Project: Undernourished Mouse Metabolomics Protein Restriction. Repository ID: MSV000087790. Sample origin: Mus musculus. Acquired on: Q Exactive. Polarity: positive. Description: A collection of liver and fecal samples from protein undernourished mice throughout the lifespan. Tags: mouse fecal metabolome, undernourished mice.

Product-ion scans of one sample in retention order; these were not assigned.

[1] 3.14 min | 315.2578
mzs <- c(55.0554, 69.0711, 79.0553, 81.0712, 85.0295, 93.0713, 95.0870, 97.0663, 121.1029, 139.1139, 149.0985, 185.1199, 203.1305, 259.1938)
intensities <- c(138, 390, 187, 343, 240, 344, 179, 166, 678, 530, 144, 190, 999, 243)

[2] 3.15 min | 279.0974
mzs <- c(57.0710, 69.0347, 81.0711, 85.0296, 97.0299, 99.0819, 127.0407, 145.0519, 149.0255, 201.0490, 219.0605, 279.0975)
intensities <- c(55, 43, 250, 171, 51, 156, 44, 42, 999, 80, 129, 357)

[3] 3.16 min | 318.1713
mzs <- c(58.0661, 72.0819, 74.0610, 84.0458, 86.0977, 101.0724, 128.1088, 129.1040, 132.1040, 141.0680, 159.0786, 173.1312, 187.0739, 201.1258)
intensities <- c(108, 405, 199, 284, 662, 206, 181, 95, 257, 164, 202, 999, 169, 296)

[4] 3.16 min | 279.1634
mzs <- c(57.0709, 81.0711, 85.0296, 99.0820, 145.0517, 149.0256, 173.0536, 201.0490, 219.0611)
intensities <- c(60, 185, 158, 171, 62, 999, 41, 102, 93)

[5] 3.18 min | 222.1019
mzs <- c(58.0662, 91.0554, 107.0508, 119.0508, 163.0411, 164.0592, 165.0670, 166.0747, 178.1256, 222.0992)
intensities <- c(163, 120, 52, 131, 40, 61, 999, 108, 95, 357)

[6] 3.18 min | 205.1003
mzs <- c(55.9354, 115.0558, 118.0668, 120.0827, 128.9526, 132.0829, 143.0743, 144.0830, 146.0622, 149.0255, 159.0940, 163.9426, 170.0628, 188.0734)
intensities <- c(46, 48, 467, 61, 61, 105, 48, 217, 999, 254, 90, 60, 71, 903)

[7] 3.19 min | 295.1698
mzs <- c(69.0707, 84.0455, 86.0976, 115.0128, 119.0511, 120.0826, 133.1721, 136.0777, 138.0871, 156.0787, 166.0884, 182.0829, 231.1167, 277.1223)
intensities <- c(49, 215, 999, 42, 40, 396, 46, 242, 41, 49, 145, 91, 86, 160)

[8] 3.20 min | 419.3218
mzs <- c(57.0710, 70.0661, 71.0866, 85.1024, 86.0975, 149.0255, 263.9942, 388.9816, 410.6671)
intensities <- c(605, 56, 999, 549, 42, 703, 42, 44, 44)

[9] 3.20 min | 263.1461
mzs <- c(69.0710, 70.0662, 86.0976, 133.0335, 150.0605, 263.1443)
intensities <- c(145, 157, 999, 61, 87, 63)

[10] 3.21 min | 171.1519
mzs <- c(55.0553, 71.9302, 72.0455, 83.0867, 89.0722, 89.9413, 93.0712, 126.0933, 130.9684, 148.9796, 171.1515)
intensities <- c(307, 51, 999, 317, 869, 183, 43, 53, 143, 103, 742)

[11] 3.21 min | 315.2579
mzs <- c(67.0552, 69.0711, 79.0554, 81.0711, 93.0712, 95.0871, 97.0667, 97.1028, 121.1031, 139.1139, 149.0980, 185.1198, 203.1306, 259.1937)
intensities <- c(144, 395, 247, 373, 423, 135, 104, 133, 584, 641, 139, 162, 999, 255)

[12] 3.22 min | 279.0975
mzs <- c(57.0710, 81.0709, 85.0297, 99.0818, 121.0302, 149.0256, 201.0484, 219.0604, 279.0971)
intensities <- c(80, 78, 62, 49, 51, 999, 105, 110, 405)

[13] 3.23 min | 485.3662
mzs <- c(81.0712, 84.0820, 102.0929, 128.1087, 485.3647)
intensities <- c(66, 186, 999, 63, 204)

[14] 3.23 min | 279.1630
mzs <- c(57.0709, 81.0710, 85.0296, 121.0301, 149.0256, 201.0486, 219.0602)
intensities <- c(46, 81, 62, 41, 999, 103, 106)

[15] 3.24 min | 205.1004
mzs <- c(55.9355, 118.0669, 128.9526, 132.0826, 144.0830, 146.0623, 149.0258, 159.0939, 163.9423, 170.0628, 188.0734)
intensities <- c(44, 460, 66, 84, 151, 983, 229, 81, 43, 67, 999)

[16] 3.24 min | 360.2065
mzs <- c(62.0611, 81.0710, 84.0819, 86.0978, 102.0929, 123.1187, 356.9937, 360.2065)
intensities <- c(85, 143, 153, 75, 999, 138, 42, 274)

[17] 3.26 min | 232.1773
mzs <- c(55.0553, 56.0586, 72.0819, 73.0852, 86.0977, 87.1010, 232.1750)
intensities <- c(131, 57, 999, 497, 275, 216, 84)

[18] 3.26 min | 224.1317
mzs <- c(58.0662, 60.0819, 77.0397, 79.0554, 91.0555, 93.0713, 95.0506, 96.9389, 119.0508, 121.0665, 155.9766, 165.0571, 200.9753, 224.1313)
intensities <- c(175, 117, 74, 283, 229, 740, 55, 40, 52, 218, 42, 405, 57, 999)

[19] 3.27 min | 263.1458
mzs <- c(69.0710, 70.0662, 86.0977, 150.0602, 169.1354, 263.1451)
intensities <- c(59, 660, 999, 83, 45, 123)

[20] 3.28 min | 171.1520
mzs <- c(55.0553, 71.9305, 72.0455, 83.0867, 89.0722, 89.9413, 98.0465, 111.0456, 111.0819, 130.9683, 148.9791, 171.1516)
intensities <- c(252, 41, 999, 241, 905, 133, 42, 52, 46, 168, 87, 739)

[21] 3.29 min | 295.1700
mzs <- c(86.0976, 91.0556, 119.0511, 120.0825, 136.0778, 150.0797, 249.1641, 295.1709)
intensities <- c(260, 218, 167, 95, 999, 798, 42, 59)

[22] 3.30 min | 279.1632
mzs <- c(57.0709, 81.0709, 99.0821, 149.0256, 201.0496, 219.0604)
intensities <- c(75, 60, 43, 999, 111, 116)

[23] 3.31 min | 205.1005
mzs <- c(118.0669, 132.0830, 144.0830, 146.0622, 149.0257, 159.0941, 170.0622, 188.0735)
intensities <- c(480, 103, 170, 999, 149, 66, 58, 972)

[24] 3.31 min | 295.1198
mzs <- c(86.0979, 91.0556, 119.0508, 120.0827, 136.0778, 150.0797)
intensities <- c(239, 211, 176, 97, 910, 999)

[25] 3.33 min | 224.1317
mzs <- c(58.0663, 60.0818, 77.0396, 79.0553, 91.0555, 93.0713, 114.9497, 119.0509, 121.0666, 137.9662, 155.9766, 165.0572, 200.9750, 224.1313)
intensities <- c(141, 98, 71, 237, 231, 751, 44, 69, 153, 59, 136, 363, 101, 999)

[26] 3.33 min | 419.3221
mzs <- c(57.0710, 71.0866, 85.1024, 86.0977, 149.0255)
intensities <- c(495, 999, 533, 54, 694)

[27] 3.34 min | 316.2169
mzs <- c(58.0662, 70.0661, 81.0709, 84.0821, 99.0456, 102.0930, 116.1090, 123.1187, 139.1140, 159.0677, 176.0951, 203.1313, 216.1259, 316.2167)
intensities <- c(466, 320, 356, 243, 183, 135, 309, 159, 161, 339, 135, 121, 371, 999)

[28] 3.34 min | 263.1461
mzs <- c(70.0661, 86.0976, 104.0545, 150.0603, 263.1450)
intensities <- c(369, 999, 59, 142, 105)

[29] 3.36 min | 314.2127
mzs <- c(70.0662, 72.0819, 85.0294, 92.9709, 110.0731, 125.8502, 169.1356, 197.1323, 213.8946, 215.1421, 225.7828, 268.0992, 279.2355, 314.2108)
intensities <- c(999, 229, 235, 63, 174, 88, 128, 126, 76, 406, 65, 204, 83, 243)

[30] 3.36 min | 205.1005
mzs <- c(118.0668, 132.0828, 143.0751, 144.0827, 146.0621, 149.0257, 159.0940, 170.0625, 188.0733)
intensities <- c(435, 92, 45, 166, 999, 138, 87, 48, 893)

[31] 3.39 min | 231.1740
mzs <- c(55.0553, 72.0818, 86.0977)
intensities <- c(103, 999, 131)

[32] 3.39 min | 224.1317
mzs <- c(58.0662, 60.0818, 77.0396, 79.0553, 91.0555, 93.0712, 95.0504, 103.0560, 119.0510, 121.0666, 155.9768, 165.0571, 200.9757, 224.1312)
intensities <- c(138, 79, 62, 244, 205, 620, 45, 28, 66, 175, 57, 309, 41, 999)

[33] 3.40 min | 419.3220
mzs <- c(57.0709, 71.0866, 85.1024, 127.1499, 149.0256)
intensities <- c(595, 999, 542, 47, 673)

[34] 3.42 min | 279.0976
mzs <- c(57.0709, 81.0709, 149.0256, 201.0493, 219.0605, 279.0968)
intensities <- c(74, 42, 999, 101, 75, 365)

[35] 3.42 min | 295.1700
mzs <- c(86.0977, 91.0557, 119.0511, 120.0826, 136.0778, 150.0798)
intensities <- c(142, 198, 176, 50, 999, 151)

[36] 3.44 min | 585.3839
mzs <- c(70.0661, 81.0710, 84.0820, 93.0570, 102.0929, 123.1189, 145.0519, 154.8746, 357.8825, 534.1213)
intensities <- c(98, 72, 330, 59, 999, 109, 113, 60, 74, 68)

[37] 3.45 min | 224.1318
mzs <- c(58.0663, 60.0818, 77.0397, 79.0554, 91.0556, 93.0713, 95.0505, 119.0509, 121.0666, 137.9658, 155.9768, 165.0572, 200.9749, 224.1312)
intensities <- c(156, 85, 87, 278, 214, 688, 73, 53, 174, 31, 41, 311, 36, 999)

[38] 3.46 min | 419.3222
mzs <- c(57.0710, 71.0866, 85.1024, 127.1502, 149.0255)
intensities <- c(543, 999, 499, 43, 675)

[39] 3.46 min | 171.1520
mzs <- c(55.0553, 72.0455, 83.0868, 89.0723, 89.9412, 111.0458, 130.9685, 148.9794, 171.1518)
intensities <- c(275, 999, 195, 821, 143, 68, 131, 93, 724)

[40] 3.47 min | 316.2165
mzs <- c(58.0662, 62.0611, 70.0662, 81.0711, 84.0819, 86.0977, 102.0928, 115.0406, 116.0724, 116.1086, 123.1186, 173.1305, 203.1305, 316.2162)
intensities <- c(61, 48, 120, 226, 171, 212, 999, 51, 181, 89, 184, 63, 65, 371)

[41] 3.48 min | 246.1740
mzs <- c(57.0710, 60.0819, 69.0710, 70.0742, 85.0297, 86.0977, 87.1010, 187.0997, 246.1724)
intensities <- c(42, 47, 100, 53, 999, 897, 485, 91, 329)

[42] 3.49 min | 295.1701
mzs <- c(86.0977, 91.0556, 119.0508, 136.0778, 150.0793, 295.1696)
intensities <- c(76, 199, 168, 999, 41, 43)

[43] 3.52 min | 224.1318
mzs <- c(58.0662, 60.0818, 77.0396, 79.0554, 91.0556, 93.0713, 95.0504, 113.9651, 119.0510, 121.0667, 155.9771, 165.0572, 200.9753, 224.1313)
intensities <- c(141, 84, 74, 284, 257, 769, 75, 42, 94, 176, 48, 289, 40, 999)

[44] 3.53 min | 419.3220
mzs <- c(57.0710, 71.0866, 72.0817, 85.1024, 149.0255)
intensities <- c(550, 999, 53, 540, 770)

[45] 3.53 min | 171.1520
mzs <- c(55.0554, 67.0096, 72.0455, 83.0868, 89.0723, 89.9412, 99.9288, 100.1131, 107.9523, 130.9686, 143.9987, 148.9794, 171.1517)
intensities <- c(221, 43, 999, 332, 751, 95, 41, 42, 43, 185, 49, 126, 659)

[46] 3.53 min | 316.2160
mzs <- c(62.0611, 72.0819, 81.0711, 84.0821, 86.0977, 102.0929, 115.0407, 123.1186, 171.1518, 316.2164)
intensities <- c(52, 164, 178, 163, 77, 999, 59, 140, 65, 276)

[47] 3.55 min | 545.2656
mzs <- c(70.0662, 86.0976, 88.0405, 127.0877, 229.1579, 502.4789)
intensities <- c(999, 118, 69, 73, 315, 44)

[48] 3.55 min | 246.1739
mzs <- c(60.0818, 69.0711, 85.0297, 86.0977, 87.1010, 187.0993, 246.1730)
intensities <- c(93, 54, 999, 569, 298, 95, 376)

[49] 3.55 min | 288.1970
mzs <- c(55.0553, 69.0710, 72.0820, 75.0563, 86.0977, 118.0879, 127.9962, 129.1045, 132.1041, 143.1200, 157.0992, 171.1154, 173.1127, 246.2004)
intensities <- c(43, 87, 397, 204, 894, 136, 48, 253, 53, 999, 96, 261, 44, 67)

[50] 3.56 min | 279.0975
mzs <- c(57.0709, 121.0305, 149.0256, 201.0484, 204.0477, 219.0609, 279.0969)
intensities <- c(67, 43, 999, 98, 50, 118, 452)

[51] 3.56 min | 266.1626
mzs <- c(55.0553, 56.0587, 72.0818, 73.0851, 120.0827, 121.0862, 147.0462, 166.0892, 167.0918, 210.1194)
intensities <- c(120, 41, 999, 423, 167, 104, 48, 96, 99, 46)

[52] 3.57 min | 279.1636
mzs <- c(57.0710, 121.0301, 149.0256, 201.0493, 204.0470, 219.0598)
intensities <- c(56, 45, 999, 73, 46, 115)

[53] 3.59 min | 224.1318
mzs <- c(53.0396, 58.0662, 60.0819, 77.0397, 79.0553, 91.0556, 93.0713, 95.0506, 119.0510, 121.0666, 137.9659, 165.0574, 200.9751, 224.1313)
intensities <- c(52, 156, 82, 61, 230, 224, 676, 53, 48, 164, 34, 337, 51, 999)

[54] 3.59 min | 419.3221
mzs <- c(57.0710, 71.0866, 85.1025, 127.1504, 149.0256)
intensities <- c(569, 999, 578, 41, 671)

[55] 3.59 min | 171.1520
mzs <- c(55.0554, 72.0455, 83.0868, 86.0975, 89.0722, 89.9411, 93.9611, 111.0459, 130.9687, 148.9793, 171.1516)
intensities <- c(237, 999, 250, 46, 857, 141, 42, 42, 170, 105, 853)

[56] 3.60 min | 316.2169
mzs <- c(62.0611, 81.0711, 84.0820, 102.0929, 115.0407, 123.1187, 316.2164)
intensities <- c(54, 178, 178, 999, 61, 143, 287)

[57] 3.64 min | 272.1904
mzs <- c(58.0663, 72.0817, 73.0426, 81.0711, 84.0824, 123.1185, 133.0343, 145.9713, 159.0074, 272.1891)
intensities <- c(999, 55, 50, 205, 83, 180, 123, 52, 52, 576)

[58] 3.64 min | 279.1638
mzs <- c(57.0710, 92.0508, 108.0459, 124.0888, 149.0256, 156.0136, 173.0540, 201.0492, 204.0466, 219.0604)
intensities <- c(60, 42, 75, 72, 999, 41, 40, 101, 74, 92)

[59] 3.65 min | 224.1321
mzs <- c(58.0662, 60.0819, 77.0396, 79.0554, 91.0555, 93.0713, 95.0505, 119.0509, 121.0667, 137.9661, 141.9609, 155.9775, 165.0570, 224.1313)
intensities <- c(153, 100, 66, 313, 208, 752, 55, 90, 212, 44, 49, 58, 318, 999)

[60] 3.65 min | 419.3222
mzs <- c(57.0710, 71.0866, 85.1024, 127.1504, 149.0256)
intensities <- c(649, 999, 604, 46, 792)

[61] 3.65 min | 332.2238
mzs <- c(69.0710, 72.0818, 74.0610, 86.0979, 93.0711, 101.0725, 121.1031, 128.1090, 139.1139, 173.1311, 187.1465, 201.1260, 203.1312, 259.1934)
intensities <- c(131, 418, 295, 199, 128, 253, 194, 167, 175, 999, 251, 359, 248, 208)

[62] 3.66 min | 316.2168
mzs <- c(62.0610, 81.0711, 84.0819, 86.0976, 95.0868, 102.0929, 115.0406, 123.1186, 316.2160)
intensities <- c(49, 151, 127, 60, 43, 999, 50, 157, 305)

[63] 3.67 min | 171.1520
mzs <- c(55.0553, 72.0455, 83.0866, 86.0974, 89.0723, 89.9414, 100.1135, 119.1375, 130.9680, 148.9790, 171.1517)
intensities <- c(203, 999, 241, 48, 818, 105, 50, 40, 71, 72, 773)

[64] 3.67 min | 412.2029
mzs <- c(103.0559, 122.0373, 129.0721, 131.0509, 137.0618, 163.0778, 175.0781, 179.0728, 185.0635, 189.0942, 205.0885, 209.0835, 235.0998, 311.1312)
intensities <- c(99, 76, 129, 285, 999, 668, 369, 177, 71, 84, 115, 109, 536, 84)

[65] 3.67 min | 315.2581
mzs <- c(67.0554, 69.0709, 79.0553, 81.0711, 93.0712, 95.0870, 97.0662, 97.1025, 102.0928, 121.1030, 139.1141, 185.1202, 203.1306, 259.1934)
intensities <- c(165, 307, 160, 473, 320, 174, 163, 155, 213, 610, 556, 181, 999, 319)

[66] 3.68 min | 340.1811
mzs <- c(57.0345, 60.0818, 85.0297, 105.0715, 133.0666, 151.0781, 235.0992, 340.1800)
intensities <- c(43, 70, 999, 199, 174, 43, 53, 232)

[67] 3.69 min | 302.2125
mzs <- c(72.0818, 86.0977, 132.1040, 143.1200, 157.1359, 171.1155, 185.1317)
intensities <- c(999, 425, 67, 616, 216, 304, 91)

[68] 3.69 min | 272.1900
mzs <- c(57.0709, 58.0662, 81.0711, 84.0821, 123.1188, 140.1457, 272.1893)
intensities <- c(51, 999, 154, 69, 128, 43, 613)

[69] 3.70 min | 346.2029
mzs <- c(55.0553, 72.0818, 86.0976, 88.0407, 124.0785, 127.0884, 141.1046, 142.0881, 169.0994, 187.1104, 200.1427, 201.1266, 215.1053, 229.1211)
intensities <- c(85, 999, 935, 114, 82, 106, 84, 154, 142, 658, 81, 775, 204, 167)

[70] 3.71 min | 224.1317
mzs <- c(58.0663, 60.0819, 77.0397, 79.0553, 91.0555, 93.0712, 95.0505, 119.0510, 121.0665, 155.9770, 165.0571, 200.9764, 224.1314)
intensities <- c(159, 100, 78, 239, 189, 688, 57, 63, 208, 44, 299, 45, 999)

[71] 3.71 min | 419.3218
mzs <- c(57.0710, 70.0663, 71.0866, 72.0817, 85.1024, 149.0256)
intensities <- c(559, 43, 999, 48, 499, 639)

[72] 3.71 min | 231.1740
mzs <- c(55.0553, 72.0819, 86.0976, 132.1034, 231.1745)
intensities <- c(139, 999, 131, 43, 53)

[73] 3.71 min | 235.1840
mzs <- c(58.0662, 86.0977, 129.0717, 175.0776, 235.1850)
intensities <- c(56, 999, 41, 114, 181)

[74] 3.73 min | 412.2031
mzs <- c(103.0558, 129.0718, 131.0510, 137.0618, 157.0675, 163.0778, 175.0779, 179.0729, 189.0938, 191.0729, 205.0891, 209.0845, 235.0999, 311.1320)
intensities <- c(107, 133, 230, 999, 74, 625, 488, 153, 103, 83, 100, 60, 601, 95)

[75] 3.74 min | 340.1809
mzs <- c(60.0819, 85.0297, 105.0715, 133.0667, 161.0625, 235.0994, 340.1805)
intensities <- c(75, 999, 188, 215, 60, 52, 303)

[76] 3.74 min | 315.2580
mzs <- c(67.0553, 69.0710, 81.0712, 93.0712, 95.0869, 97.0661, 97.1026, 102.0928, 111.0570, 121.1030, 139.1138, 185.1204, 203.1308, 259.1947)
intensities <- c(164, 486, 366, 424, 193, 146, 159, 389, 407, 712, 552, 230, 999, 219)

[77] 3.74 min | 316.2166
mzs <- c(62.0612, 67.0552, 69.0709, 81.0712, 84.0823, 86.0975, 95.0870, 102.0929, 121.1031, 123.1184, 139.1134, 203.1305, 204.1347, 316.2168)
intensities <- c(68, 53, 63, 236, 174, 55, 60, 999, 78, 137, 52, 101, 55, 307)

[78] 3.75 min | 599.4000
mzs <- c(50.9249, 81.0711, 84.0821, 102.0929, 113.0623, 123.1190, 216.1259, 248.7474, 285.1501, 390.0720, 450.0385, 470.9430, 525.3319, 597.7331)
intensities <- c(42, 159, 244, 999, 63, 68, 89, 62, 65, 59, 65, 67, 70, 73)

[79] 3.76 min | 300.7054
mzs <- c(57.0710, 62.0611, 81.0711, 84.0820, 95.0869, 99.0456, 102.0928, 123.1188, 145.0517, 159.0672, 193.1415, 202.1105, 216.1258, 300.7058)
intensities <- c(86, 191, 416, 328, 87, 181, 999, 413, 144, 108, 741, 278, 119, 123)

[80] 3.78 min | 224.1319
mzs <- c(58.0663, 60.0819, 77.0397, 79.0555, 91.0556, 93.0713, 95.0506, 119.0510, 121.0668, 141.9605, 165.0573, 200.9753, 224.1314)
intensities <- c(183, 114, 82, 245, 290, 756, 82, 99, 193, 36, 344, 53, 999)

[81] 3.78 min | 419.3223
mzs <- c(57.0710, 71.0867, 85.1025, 86.0979, 149.0257, 368.1444)
intensities <- c(608, 999, 613, 40, 947, 40)

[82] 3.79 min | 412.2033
mzs <- c(103.0557, 129.0715, 131.0512, 137.0618, 147.0824, 163.0777, 175.0782, 179.0729, 189.0938, 191.0730, 205.0887, 209.0832, 235.0999, 311.1333)
intensities <- c(98, 140, 195, 999, 75, 650, 499, 165, 136, 78, 103, 74, 512, 92)

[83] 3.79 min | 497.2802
mzs <- c(70.0662, 76.0225, 84.0456, 86.0977, 130.0519, 164.0840, 183.1517, 189.0350, 210.0910, 252.1016, 269.1284, 275.0719, 334.2526, 382.2118)
intensities <- c(999, 250, 142, 103, 166, 127, 111, 106, 160, 163, 210, 107, 78, 84)

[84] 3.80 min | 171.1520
mzs <- c(55.0554, 71.9307, 72.0455, 83.0866, 89.0723, 89.9413, 100.1139, 113.1404, 130.9683, 148.9794, 171.1516)
intensities <- c(298, 49, 999, 248, 971, 82, 61, 42, 153, 78, 851)

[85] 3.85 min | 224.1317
mzs <- c(58.0663, 60.0819, 77.0396, 79.0553, 91.0555, 93.0713, 95.0505, 113.9651, 119.0509, 121.0666, 155.9765, 165.0571, 224.1313)
intensities <- c(171, 110, 57, 263, 231, 738, 55, 34, 56, 205, 41, 349, 999)

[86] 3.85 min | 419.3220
mzs <- c(57.0710, 71.0866, 72.0821, 85.1024, 86.0979, 127.1503, 149.0256)
intensities <- c(568, 999, 50, 606, 57, 61, 747)

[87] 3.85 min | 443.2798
mzs <- c(70.0663, 72.0818, 86.0976, 102.0927, 107.0507, 108.0541, 112.1130, 149.0616, 205.1363, 206.1207, 207.1241, 290.8416, 360.1954, 443.2785)
intensities <- c(170, 999, 164, 129, 799, 172, 75, 118, 103, 501, 207, 76, 69, 331)

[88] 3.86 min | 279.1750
mzs <- c(69.0710, 86.0977, 108.0457, 120.0825, 124.0890, 149.0255, 166.0887, 204.0466, 219.0607)
intensities <- c(131, 999, 42, 301, 76, 423, 46, 53, 45)

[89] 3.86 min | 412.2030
mzs <- c(131.0511, 137.0618, 163.0779, 175.0782, 179.0730, 181.0886, 235.1005)
intensities <- c(55, 999, 138, 91, 59, 44, 111)

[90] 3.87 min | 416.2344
mzs <- c(70.0663, 81.0712, 84.0821, 95.0870, 99.0456, 101.0250, 102.0929, 115.0408, 123.1186, 145.0518, 159.0676, 202.1107, 216.1265, 416.2336)
intensities <- c(130, 532, 460, 155, 490, 187, 266, 256, 429, 804, 172, 999, 302, 656)

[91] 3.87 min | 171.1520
mzs <- c(55.0553, 72.0455, 83.0868, 86.0974, 89.0722, 89.9412, 93.0711, 100.1135, 107.0872, 111.0819, 125.0977, 130.9682, 148.9798, 171.1519)
intensities <- c(320, 999, 258, 52, 978, 115, 48, 78, 79, 73, 45, 102, 93, 823)
